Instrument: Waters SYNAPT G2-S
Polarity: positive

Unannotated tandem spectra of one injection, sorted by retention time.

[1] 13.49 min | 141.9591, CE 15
100.957; 15
136.557; 100

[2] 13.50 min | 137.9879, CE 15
119.096; 100
123.776; 92
136.445; 62

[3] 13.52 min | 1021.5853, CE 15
122.997; 100
138.058; 4
195.040; 16
279.737; 5
345.193; 8
413.658; 4
473.465; 10
579.151; 5
705.832; 7
759.654; 4
799.054; 5
802.263; 6
806.532; 7
846.526; 7

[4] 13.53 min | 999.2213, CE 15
202.254; 16
269.257; 100
283.206; 21
290.085; 15
465.260; 23
522.594; 22
548.603; 15
560.175; 15
641.591; 42

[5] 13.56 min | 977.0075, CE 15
142.101; 33
322.107; 54
408.424; 46
517.784; 100
539.330; 91
627.387; 48
806.034; 89
842.484; 70

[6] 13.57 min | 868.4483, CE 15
131.081; 91
413.010; 65
454.243; 83
484.199; 65
510.383; 78
627.022; 65
710.416; 100

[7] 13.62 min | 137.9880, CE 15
117.015; 58
128.281; 100

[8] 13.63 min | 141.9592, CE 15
102.017; 100

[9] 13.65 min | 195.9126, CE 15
113.940; 25
113.967; 73
114.938; 27
133.882; 100

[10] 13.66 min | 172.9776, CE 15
112.545; 100
113.966; 71
131.945; 78
148.312; 63

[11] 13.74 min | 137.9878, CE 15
107.484; 56
122.420; 85
125.572; 100

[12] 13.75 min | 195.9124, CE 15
113.964; 100
121.778; 38
134.893; 49

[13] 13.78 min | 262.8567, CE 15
131.918; 41
150.916; 49
151.922; 100
174.939; 35
185.910; 45
215.790; 35

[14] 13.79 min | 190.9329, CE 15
100.934; 44
101.941; 100
113.994; 53
135.058; 84
150.047; 39

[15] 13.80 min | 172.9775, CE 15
100.934; 83
112.955; 84
114.937; 100
132.082; 74

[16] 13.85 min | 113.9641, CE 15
110.408; 100

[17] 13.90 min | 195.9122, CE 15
113.964; 100
125.096; 79
145.767; 79

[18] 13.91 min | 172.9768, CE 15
132.002; 100

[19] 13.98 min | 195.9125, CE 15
118.922; 100

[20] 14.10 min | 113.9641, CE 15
106.069; 100

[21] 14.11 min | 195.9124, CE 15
148.392; 100
149.446; 29
167.269; 29

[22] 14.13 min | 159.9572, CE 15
117.069; 100

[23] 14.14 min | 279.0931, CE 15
128.061; 24
129.865; 14
129.902; 25
134.914; 31
144.866; 14
153.921; 15
174.053; 17
182.840; 25
183.034; 16
191.827; 22
195.914; 22
199.857; 47
201.047; 100
202.046; 18
202.052; 16
219.055; 26
234.162; 18
279.090; 74

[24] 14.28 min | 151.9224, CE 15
110.060; 100

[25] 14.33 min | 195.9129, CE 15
106.955; 59
109.076; 100
127.140; 56
143.053; 87

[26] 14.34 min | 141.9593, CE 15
140.447; 100

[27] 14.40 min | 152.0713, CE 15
110.063; 100
134.060; 46

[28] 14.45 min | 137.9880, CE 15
106.860; 100

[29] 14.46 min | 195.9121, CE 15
159.716; 100

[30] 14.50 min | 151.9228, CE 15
110.059; 100
